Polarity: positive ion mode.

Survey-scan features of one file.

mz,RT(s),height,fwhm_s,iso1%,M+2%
128.032,28,6.4e0,10,-,-
117.937,29,1.3e1,8,-,-
287.844,29,1.2e1,9,-,-
101.097,29,3.0e0,12,-,-
299.073,30,7.4e0,6,-,-
128.953,31,1.9e1,10,-,-
108.965,31,1.0e1,11,-,-
403.748,32,9.1e0,10,-,-
119.962,32,5.1e0,7,-,-
147.952,33,2.3e1,9,-,-
291.879,33,1.0e1,5,-,-
158.000,33,6.1e0,7,-,-
488.773,33,3.9e0,9,-,-
343.811,34,7.1e0,6,-,-
113.963,35,1.7e1,13,-,-
133.971,35,8.1e0,5,-,-
402.785,35,7.1e0,5,-,-
100.959,36,1.5e1,21,-,-
116.954,37,1.2e1,12,-,-
117.933,38,1.1e1,7,-,-
144.963,39,1.4e1,10,-,-
443.753,39,6.5e0,5,-,-
294.861,39,4.8e0,8,-,-
200.034,56,2.2e1,8,-,-
191.037,57,1.8e1,7,-,-
388.986,59,2.8e1,7,-,-
240.975,59,2.4e1,8,-,-
550.921,60,2.6e1,4,-,-
537.058,60,2.2e1,7,-,-
511.911,61,2.5e1,11,-,-
190.951,61,2.0e1,6,-,-
446.860,61,1.4e1,5,-,-
531.066,62,2.5e1,7,-,-
310.986,62,2.3e1,10,-,-
128.027,62,1.6e1,6,-,-
580.876,63,2.2e1,13,-,-
115.967,63,1.4e1,7,-,-
540.895,63,1.2e1,6,-,-
450.853,64,2.2e1,6,-,-
184.988,65,2.9e1,9,-,-
401.018,65,1.6e1,8,-,-
107.992,65,9.1e0,6,-,-
554.918,66,2.6e1,7,-,-
262.970,66,1.8e1,12,-,-
307.995,67,2.8e1,8,-,-
238.948,67,2.8e1,10,-,-
451.849,67,2.2e1,8,-,-
335.971,67,1.9e1,9,-,-
418.901,67,1.7e1,9,-,-
553.928,67,1.6e1,9,-,-
135.030,67,1.5e1,9,-,-
274.009,67,1.2e1,9,-,-
148.063,67,1.2e1,4,-,-
752.838,67,1.1e1,6,-,-
555.914,67,1.0e1,8,-,-
588.882,68,2.7e1,10,-,-
308.003,68,2.4e1,6,-,-
331.936,68,2.2e1,10,-,-
449.845,68,2.1e1,6,-,-
259.962,68,8.1e0,7,-,-
477.945,69,2.7e1,9,-,-
454.855,69,2.0e1,7,-,-
412.900,69,1.6e1,12,-,-
434.878,69,1.4e1,9,-,-
509.914,69,1.2e1,9,-,-
581.856,69,1.1e1,7,-,-
354.097,69,6.1e0,6,-,-
154.967,70,1.9e1,17,-,-
147.077,71,1.8e1,4,-,-
100.991,71,7.1e0,8,-,-
218.986,72,2.0e1,8,-,-
126.040,72,7.1e0,4,-,-
189.959,73,2.1e1,11,-,-
126.973,73,1.9e1,9,-,-
146.955,73,1.2e1,7,-,-
192.955,73,1.1e1,8,-,-
113.965,73,7.0e0,8,-,-
126.967,74,1.9e1,11,-,-
353.042,74,1.5e1,6,-,-
445.049,74,1.0e1,11,-,-
130.966,74,9.1e0,9,-,-
125.985,75,2.9e1,17,-,-
111.009,75,2.4e1,6,-,-
112.007,75,1.8e1,8,-,-
153.131,75,6.2e0,9,-,-
103.964,77,1.1e1,7,-,-
417.901,77,6.6e0,9,-,-
139.988,79,2.8e1,14,-,-
261.055,79,1.2e1,11,-,-
263.004,81,2.1e1,8,-,-
114.955,81,1.3e1,14,-,-
194.954,81,7.1e0,8,-,-
335.973,82,2.5e1,11,-,-
114.958,83,2.4e1,19,-,-
182.968,83,2.0e1,14,-,-
158.965,85,2.1e1,12,-,-
512.832,85,7.1e0,11,-,-
305.967,86,2.9e1,7,-,-
250.969,86,2.7e1,7,-,-
591.070,86,1.2e1,7,-,-
171.969,86,9.3e0,9,-,-
113.983,87,1.5e1,5,-,-
434.873,87,1.2e1,7,-,-
360.944,87,9.8e0,9,-,-
179.065,87,7.1e0,8,-,-
113.942,87,6.1e0,10,-,-
161.970,88,1.4e1,13,-,-
147.028,88,1.4e1,12,-,-
238.951,88,1.3e1,10,-,-
358.927,88,1.2e1,9,-,-
330.122,88,1.2e1,9,-,-
386.969,88,7.5e0,11,-,-
118.084,88,4.1e0,5,-,-
384.973,89,2.5e1,14,-,-
147.953,89,1.8e1,12,-,-
433.865,89,1.6e1,6,-,-
308.089,89,1.4e1,6,-,-
379.974,90,2.1e1,6,-,-
203.001,90,1.3e1,19,-,-
137.964,90,1.2e1,8,-,-
201.957,91,3.0e1,9,-,-
444.965,91,2.8e1,5,-,-
568.865,91,2.7e1,5,-,-
157.008,91,2.4e1,8,-,-
111.010,91,2.3e1,8,-,-
361.943,91,2.1e1,5,-,-
429.019,92,2.4e1,18,-,-
230.983,92,1.7e1,8,-,-
123.053,92,1.5e1,10,-,-
147.028,92,1.4e1,12,-,-
141.988,92,1.3e1,9,-,-
127.035,92,7.3e0,4,-,-
158.963,93,2.5e1,8,-,-
147.955,93,1.5e1,8,-,-
117.960,94,1.8e1,18,-,-
223.067,94,1.6e1,14,-,-
299.087,94,1.2e1,10,-,-
103.962,94,1.1e1,13,-,-
523.896,94,6.1e0,7,-,-
146.962,95,8.1e0,7,-,-
124.958,95,4.1e0,10,-,-
114.988,96,4.1e0,8,-,-
233.970,97,2.8e1,7,-,-
281.050,98,2.1e1,18,-,-
171.972,98,1.9e1,4,-,-
180.013,99,2.2e1,10,-,-
252.964,99,1.5e1,11,-,-
521.905,99,1.4e1,7,-,-
413.020,99,1.0e1,10,-,-
308.958,100,2.9e1,9,-,-
285.940,100,2.6e1,10,-,-
515.045,100,2.3e1,9,-,-
398.872,100,9.1e0,7,-,-
217.958,101,2.9e1,7,-,-
182.960,101,1.7e1,8,-,-
448.926,101,6.3e0,8,-,-
404.968,102,2.3e1,10,-,-
281.056,102,1.8e1,12,-,-
126.970,102,6.1e0,15,-,-
117.017,103,2.7e1,13,-,-
219.960,103,6.1e0,10,-,-
533.857,104,1.1e1,13,-,-
211.968,105,2.8e1,9,-,-
125.962,105,1.3e1,10,-,-
108.963,105,6.1e0,6,-,-
100.075,106,2.5e1,5,-,-
413.043,106,2.0e1,5,-,-
139.003,106,2.0e1,9,-,-
270.100,107,2.6e1,3,-,-
297.081,108,3.0e1,20,-,-
291.973,108,1.0e1,8,-,-
115.037,108,4.1e0,8,-,-
229.154,109,1.6e1,6,-,-
137.967,109,1.5e1,15,-,-
161.975,109,8.1e0,8,-,-
145.046,110,1.3e1,17,-,-
287.962,111,2.8e1,7,-,-
189.957,112,2.4e1,5,-,-
221.090,113,3.0e1,8,-,-
103.965,114,8.1e0,14,-,-
110.977,115,7.1e0,10,-,-
215.962,118,2.5e1,11,-,-
130.968,118,1.4e1,17,-,-
135.972,118,8.2e0,8,-,-
381.855,118,8.1e0,7,-,-
255.985,118,6.4e0,7,-,-
154.968,119,2.8e1,38,-,-
158.002,122,7.1e0,9,-,-
100.958,123,1.2e1,12,-,-
155.972,123,1.0e1,5,-,-
252.972,123,6.2e0,9,-,-
101.010,124,2.1e1,7,-,-
124.962,124,6.6e0,12,-,-
119.961,125,1.0e1,18,-,-
116.972,127,7.1e0,6,-,-
133.976,128,2.2e1,18,-,-
108.965,128,9.1e0,12,-,-
146.959,128,7.1e0,7,-,-
297.079,129,2.1e1,8,-,-
101.505,129,1.7e1,19,-,-
